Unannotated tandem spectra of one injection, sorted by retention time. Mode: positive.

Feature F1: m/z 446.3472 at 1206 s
73.0180; 29,
91.0611; 29,
99.0380; 84,
144.9980; 36,
203.1680; 38,
204.0820; 33,
341.9580; 16,
358.9790; 34,
360.0150; 100,
369.3080; 24

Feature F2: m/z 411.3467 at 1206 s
56.9450; 89,
71.0020; 54,
80.9810; 65,
83.1010; 54,
85.0670; 63,
95.0291; 77,
97.0830; 50,
109.1440; 80,
327.1430; 62,
355.2730; 100

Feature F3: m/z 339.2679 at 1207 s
56.9601; 30,
69.0721; 19,
81.1150; 13,
83.0340; 21,
95.1050; 15,
97.0850; 16,
177.0650; 16,
233.1290; 26,
283.1601; 100,
321.3481; 15

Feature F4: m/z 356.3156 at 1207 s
56.9691; 62,
61.9961; 69,
71.0751; 41,
73.9060; 25,
81.0680; 23,
85.0730; 42,
90.0220; 62,
91.0360; 67,
284.9520; 46,
286.0260; 100

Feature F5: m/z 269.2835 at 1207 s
54.9260; 28,
56.9561; 11,
68.9901; 11,
70.9820; 5,
81.0291; 8,
83.0350; 7,
97.0421; 7,
99.0721; 100,
109.0960; 5,
213.1090; 5

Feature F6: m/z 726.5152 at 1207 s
102.1321; 6,
123.0830; 9,
184.0740; 13,
311.2310; 13,
368.3720; 100,
368.8871; 4

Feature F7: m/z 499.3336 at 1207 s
331.1971; 4,
332.2120; 8,
387.2750; 29,
388.2580; 84,
443.3510; 15,
444.3220; 100

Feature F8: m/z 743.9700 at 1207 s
412.8310; 38,
454.7721; 37,
489.9120; 68,
496.9821; 77,
512.0670; 21,
534.1210; 31,
538.8810; 100,
578.7850; 22,
620.6820; 35,
621.0360; 69

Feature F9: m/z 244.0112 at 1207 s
54.9370; 81,
72.9591; 27,
83.0800; 100,
102.0771; 6,
112.0360; 10,
129.9471; 6,
159.8940; 32,
163.1330; 9,
188.0720; 9,
215.9340; 19

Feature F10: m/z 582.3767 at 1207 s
104.1350; 21,
123.0430; 9,
137.1340; 12,
184.0820; 24,
184.9610; 7,
198.0960; 8,
371.3450; 11,
413.3210; 6,
441.2440; 100,
564.5211; 9

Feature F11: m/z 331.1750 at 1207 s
56.9641; 11,
98.9550; 10,
199.0610; 10,
275.1331; 100

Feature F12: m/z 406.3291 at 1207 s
57.0270; 47,
71.0170; 25,
81.0430; 22,
85.0880; 20,
99.0100; 20,
111.1190; 23,
148.9440; 63,
210.0761; 20,
284.2711; 21,
360.2071; 100

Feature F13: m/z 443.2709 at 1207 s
221.0341; 7,
239.0450; 8,
331.1381; 31,
387.2290; 100

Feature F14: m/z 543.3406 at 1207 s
125.0460; 21,
139.0330; 8,
147.0081; 7,
157.0940; 21,
363.2570; 9,
431.2520; 23,
441.3420; 100,
483.9850; 7,
484.3631; 8,
487.5360; 10

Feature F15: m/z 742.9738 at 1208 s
286.2580; 79,
287.3370; 38,
398.8500; 36,
411.8091; 67,
453.8600; 38,
495.9201; 56,
510.8420; 98,
537.9661; 100,
619.7170; 48,
620.1830; 65

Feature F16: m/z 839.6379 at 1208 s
184.0150; 14,
413.1570; 11,
413.5011; 8,
441.0210; 8,
441.4021; 4,
443.1460; 4,
449.4360; 100,
547.3290; 4

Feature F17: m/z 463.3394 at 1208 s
72.9361; 13,
149.0320; 9,
277.0220; 9,
278.1210; 11,
341.9090; 11,
359.0380; 35,
359.9791; 100,
407.3330; 14,
430.0291; 38,
445.4380; 14

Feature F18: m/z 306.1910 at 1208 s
54.9000; 9,
72.9490; 15,
81.0760; 6,
83.1031; 6,
85.0790; 8,
95.1280; 9,
99.0320; 100,
123.0860; 10,
172.0321; 7,
260.0620; 7

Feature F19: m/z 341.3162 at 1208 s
71.0650; 8,
72.0660; 52,
72.9491; 4,
85.1050; 4,
91.0400; 14,
95.0430; 3,
99.0240; 19,
323.2930; 3,
325.0320; 3,
341.3120; 100

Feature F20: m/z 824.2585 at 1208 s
86.0731; 9,
165.9591; 7,
184.0730; 100,
185.1140; 12,
441.4250; 10,
452.8281; 6,
655.5790; 6,
747.5170; 5,
771.2720; 6,
807.3730; 10

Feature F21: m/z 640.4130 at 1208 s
123.0650; 14,
133.0990; 13,
142.0340; 10,
184.1670; 14,
368.4471; 30,
387.1750; 38,
443.2650; 100,
447.2331; 18,
499.4130; 68,
569.4261; 8

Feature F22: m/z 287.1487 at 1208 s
56.9060; 43,
69.0231; 39,
99.0810; 100,
109.0560; 23,
111.1230; 55,
123.1020; 29,
161.0790; 32,
163.0630; 22,
175.1440; 27,
269.1681; 70

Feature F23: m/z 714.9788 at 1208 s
382.7650; 28,
383.9050; 84,
425.8190; 58,
440.6731; 39,
467.8741; 91,
482.9720; 33,
509.8210; 100,
513.7430; 33,
563.8250; 30,
577.9711; 77

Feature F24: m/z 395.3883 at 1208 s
69.0590; 80,
71.0280; 61,
81.0960; 86,
83.0340; 95,
85.0370; 56,
95.1100; 85,
97.0370; 96,
148.9950; 59,
339.2640; 76,
377.2371; 100

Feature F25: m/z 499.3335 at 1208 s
74.0390; 5,
159.0140; 5,
332.2250; 5,
387.2720; 6,
388.2170; 31,
389.1941; 58,
441.2990; 7,
444.2790; 24,
445.3051; 100

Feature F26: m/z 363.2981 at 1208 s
56.9940; 48,
97.0491; 23,
121.1571; 60,
148.9321; 100,
149.9850; 40,
251.2021; 27,
252.0030; 30,
254.2951; 22,
308.0061; 35,
346.2630; 38

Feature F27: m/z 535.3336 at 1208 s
133.0420; 9,
367.2200; 14,
423.1971; 100,
479.3141; 41

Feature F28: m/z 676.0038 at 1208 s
81.0111; 89,
95.0400; 93,
137.0641; 35,
180.0571; 41,
198.2040; 100,
216.1860; 25,
425.8680; 33,
467.8140; 30,
510.0760; 24,
551.9100; 38

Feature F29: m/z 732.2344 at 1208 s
74.0180; 18,
81.0151; 37,
95.1151; 64,
111.0660; 22,
150.9630; 19,
184.1240; 100,
210.1820; 21,
236.2821; 80,
254.1910; 64,
590.1040; 18

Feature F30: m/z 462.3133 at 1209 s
91.1060; 9,
148.9810; 14,
166.9500; 9,
277.0800; 50,
333.2080; 25,
341.0250; 16,
358.9930; 100,
389.2541; 10,
429.1761; 37,
445.2000; 6

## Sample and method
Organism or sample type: Homo sapiens
Mass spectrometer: Orbitrap Eclipse
Sample: material: plasma (NIST SRM 1950 reference material); method: MS/MS in quadrupole linear ion trap
Data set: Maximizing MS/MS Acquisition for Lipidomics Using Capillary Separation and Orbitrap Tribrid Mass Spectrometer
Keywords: lipidomics, nanoLC, tribrid instrument
